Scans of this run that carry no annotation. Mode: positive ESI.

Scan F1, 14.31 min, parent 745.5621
TOP [over 50%]: m/z 745.554
HIGH [20 to 50%]: m/z 150.126 / 151.132 / 172.113 / 184.074 / 741.554 / 743.578
MID [5 to 20%]: m/z 262.133 / 542.926 / 742.809

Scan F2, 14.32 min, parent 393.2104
TOP [over 50%]: m/z 393.208
HIGH [20 to 50%]: m/z 312.327
MID [5 to 20%]: m/z 132.986 / 158.964 / 164.061 / 279.975 / 311.178 / 327.213 / 334.242 / 390.378

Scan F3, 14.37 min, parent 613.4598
TOP [over 50%]: m/z 150.127 / 613.462
HIGH [20 to 50%]: m/z 610.540 / 611.440
MID [5 to 20%]: m/z 200.958 / 311.301 / 312.325 / 574.404 / 610.646 / 611.631

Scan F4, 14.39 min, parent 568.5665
TOP [over 50%]: m/z 150.126 / 568.568
HIGH [20 to 50%]: m/z 158.961 / 226.951 / 284.291 / 311.295 / 362.925 / 430.913 / 566.565 / 566.639

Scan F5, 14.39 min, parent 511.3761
TOP [over 50%]: m/z 508.578 / 509.584
HIGH [20 to 50%]: m/z 509.489 / 511.375
MID [5 to 20%]: m/z 226.948 / 268.258 / 469.348 / 493.483 / 508.477 / 509.376

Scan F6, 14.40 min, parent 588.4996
TOP [over 50%]: m/z 166.145 / 226.953 / 542.439 / 545.488 / 570.530 / 586.373 / 586.419 / 586.477 / 586.532 / 588.502

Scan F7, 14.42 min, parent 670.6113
TOP [over 50%]: m/z 150.126 / 670.603
HIGH [20 to 50%]: m/z 136.115 / 311.293 / 471.101 / 667.447 / 667.539 / 668.609
MID [5 to 20%]: m/z 150.074 / 226.949

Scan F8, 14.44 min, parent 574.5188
TOP [over 50%]: m/z 574.515
HIGH [20 to 50%]: m/z 150.127
MID [5 to 20%]: m/z 140.151 / 167.992 / 287.014 / 352.898 / 571.416 / 571.504 / 572.453 / 572.513

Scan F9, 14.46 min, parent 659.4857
TOP [over 50%]: m/z 150.128 / 591.498
HIGH [20 to 50%]: m/z 592.493 / 657.499
MID [5 to 20%]: m/z 135.102 / 151.127 / 172.113 / 593.499 / 616.546 / 656.505

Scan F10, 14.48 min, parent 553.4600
TOP [over 50%]: m/z 553.457
HIGH [20 to 50%]: m/z 550.627 / 551.630
MID [5 to 20%]: m/z 264.267 / 298.340 / 513.412 / 534.523 / 551.438
LOW [up to 5%]: m/z 255.315 / 550.941

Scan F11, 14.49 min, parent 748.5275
TOP [over 50%]: m/z 746.842 / 748.526
HIGH [20 to 50%]: m/z 184.070 / 589.554 / 604.524 / 605.557 / 745.540 / 745.832 / 746.361 / 746.745

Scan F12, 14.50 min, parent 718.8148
TOP [over 50%]: m/z 718.810
HIGH [20 to 50%]: m/z 150.127 / 184.073 / 575.529 / 577.563
MID [5 to 20%]: m/z 151.132 / 157.086 / 243.941 / 430.901 / 578.547

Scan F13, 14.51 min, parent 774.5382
TOP [over 50%]: m/z 774.538
HIGH [20 to 50%]: m/z 150.128 / 184.075 / 185.990 / 772.479
MID [5 to 20%]: m/z 226.953 / 430.910 / 641.505 / 771.541 / 772.541

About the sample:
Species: Actinomyces sp. XH001
MS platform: maXis
Sample: material: biofilm extract
Study: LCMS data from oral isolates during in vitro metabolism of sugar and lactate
